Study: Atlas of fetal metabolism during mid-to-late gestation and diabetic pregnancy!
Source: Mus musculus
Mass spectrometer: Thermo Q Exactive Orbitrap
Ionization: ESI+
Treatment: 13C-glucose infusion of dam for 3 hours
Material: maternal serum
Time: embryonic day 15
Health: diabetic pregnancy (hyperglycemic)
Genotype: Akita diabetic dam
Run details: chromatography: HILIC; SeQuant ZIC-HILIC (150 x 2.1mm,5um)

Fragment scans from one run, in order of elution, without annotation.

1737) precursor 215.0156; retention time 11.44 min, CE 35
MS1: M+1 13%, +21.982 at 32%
strong (>30%): 74.0970 117.8668 118.1319 127.1116 127.1419 215.0162
medium (5-30%): 51.9284

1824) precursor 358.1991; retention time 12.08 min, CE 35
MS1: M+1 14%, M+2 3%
strong (>30%): 212.0946

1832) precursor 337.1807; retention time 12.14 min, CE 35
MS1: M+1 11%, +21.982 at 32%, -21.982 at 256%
strong (>30%): 191.0764

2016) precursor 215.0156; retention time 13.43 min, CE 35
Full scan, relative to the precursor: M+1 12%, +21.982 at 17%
strong (>30%): 70.0264 125.1564 159.0858 190.9606 215.0175

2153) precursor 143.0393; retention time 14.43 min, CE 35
strong (>30%): 120.0236
medium (5-30%): 97.0079 124.9376
weak (<5%): 52.0646 78.9975 98.0605

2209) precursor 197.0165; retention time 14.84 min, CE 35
strong (>30%): 174.0007 174.9849
medium (5-30%): 111.2004 122.3660
weak (<5%): 51.7363 54.1152

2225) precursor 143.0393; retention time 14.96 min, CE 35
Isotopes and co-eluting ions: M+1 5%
strong (>30%): 120.0236
medium (5-30%): 97.0078
weak (<5%): 70.9893 98.0603 102.0134 124.9377 127.9006

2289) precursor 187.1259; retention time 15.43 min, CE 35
strong (>30%): 88.0217 128.9533 187.1263
medium (5-30%): 59.9908 136.0386

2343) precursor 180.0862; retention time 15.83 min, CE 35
strong (>30%): 57.9128 85.0289 174.9853 175.9341

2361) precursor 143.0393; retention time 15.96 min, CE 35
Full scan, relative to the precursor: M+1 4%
strong (>30%): 120.0236
medium (5-30%): 97.0080
weak (<5%): 97.1016 98.0601 102.0134 124.9376 143.0399

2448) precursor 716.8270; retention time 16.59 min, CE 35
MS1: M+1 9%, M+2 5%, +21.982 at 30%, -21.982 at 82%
strong (>30%): 128.9533 446.8453
medium (5-30%): 464.8554 486.8382
weak (<5%): 340.8809 380.8742

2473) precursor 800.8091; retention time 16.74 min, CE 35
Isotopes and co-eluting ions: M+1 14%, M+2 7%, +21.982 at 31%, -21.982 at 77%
strong (>30%): 128.9534
medium (5-30%): 552.8104
weak (<5%): 446.8457

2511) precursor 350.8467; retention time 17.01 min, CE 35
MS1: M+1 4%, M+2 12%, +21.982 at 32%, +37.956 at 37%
strong (>30%): 160.9011
medium (5-30%): 144.9272

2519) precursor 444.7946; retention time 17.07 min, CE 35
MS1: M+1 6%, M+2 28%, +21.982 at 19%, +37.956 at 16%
strong (>30%): 176.8750
medium (5-30%): 160.9010 282.8384

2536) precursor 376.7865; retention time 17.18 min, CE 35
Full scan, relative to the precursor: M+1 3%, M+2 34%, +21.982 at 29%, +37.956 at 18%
strong (>30%): 176.8750

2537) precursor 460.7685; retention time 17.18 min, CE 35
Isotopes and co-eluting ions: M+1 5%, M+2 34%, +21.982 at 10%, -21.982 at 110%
strong (>30%): 176.8749
medium (5-30%): 160.9012 298.8126

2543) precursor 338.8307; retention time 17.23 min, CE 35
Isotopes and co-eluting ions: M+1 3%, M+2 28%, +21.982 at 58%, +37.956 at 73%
strong (>30%): 176.8750
weak (<5%): 94.9300

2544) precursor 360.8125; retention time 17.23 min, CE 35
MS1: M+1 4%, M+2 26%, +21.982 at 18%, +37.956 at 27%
strong (>30%): 176.8751
medium (5-30%): 160.9011

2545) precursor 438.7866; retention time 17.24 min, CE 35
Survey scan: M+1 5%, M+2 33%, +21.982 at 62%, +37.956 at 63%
strong (>30%): 176.8751

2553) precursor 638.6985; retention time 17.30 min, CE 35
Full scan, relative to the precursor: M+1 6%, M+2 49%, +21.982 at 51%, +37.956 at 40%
strong (>30%): 176.8751
medium (5-30%): 314.7865

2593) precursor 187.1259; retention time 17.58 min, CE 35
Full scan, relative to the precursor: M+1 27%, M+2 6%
strong (>30%): 83.0863 88.0220 187.1273
medium (5-30%): 71.0603 79.1071

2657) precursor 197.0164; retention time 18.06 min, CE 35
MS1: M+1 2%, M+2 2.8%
strong (>30%): 174.0007 174.9846
medium (5-30%): 115.9623 192.0126
weak (<5%): 70.9067 71.0934 129.9752

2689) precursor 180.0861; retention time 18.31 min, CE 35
strong (>30%): 64.0155 89.0599 156.9866 174.9852

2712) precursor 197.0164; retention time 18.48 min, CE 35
strong (>30%): 174.0007 174.9847
medium (5-30%): 192.0116
weak (<5%): 57.8985 78.1053 78.9298 98.9856

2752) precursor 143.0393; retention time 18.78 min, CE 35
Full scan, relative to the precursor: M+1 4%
strong (>30%): 120.0235
medium (5-30%): 97.0079
weak (<5%): 102.0136 143.0391

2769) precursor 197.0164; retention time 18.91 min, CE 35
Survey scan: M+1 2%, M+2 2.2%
strong (>30%): 174.0007 174.9846
weak (<5%): 61.0654 88.9989 107.0486 129.0934 134.0566 155.9906 156.9735 192.0110

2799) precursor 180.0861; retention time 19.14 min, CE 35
strong (>30%): 89.0602 156.9872 174.9844
medium (5-30%): 51.9434

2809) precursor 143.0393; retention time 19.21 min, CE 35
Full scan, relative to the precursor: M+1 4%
strong (>30%): 120.0236
medium (5-30%): 97.0078
weak (<5%): 78.9976 102.0132 120.0623 143.0404

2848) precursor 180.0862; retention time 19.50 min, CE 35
strong (>30%): 85.0289 156.9871 174.9847
medium (5-30%): 64.9275 76.0373 127.0389 172.9110

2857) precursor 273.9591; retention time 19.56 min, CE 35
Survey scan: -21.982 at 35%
strong (>30%): 135.0785 256.9335
medium (5-30%): 53.0405 159.0695
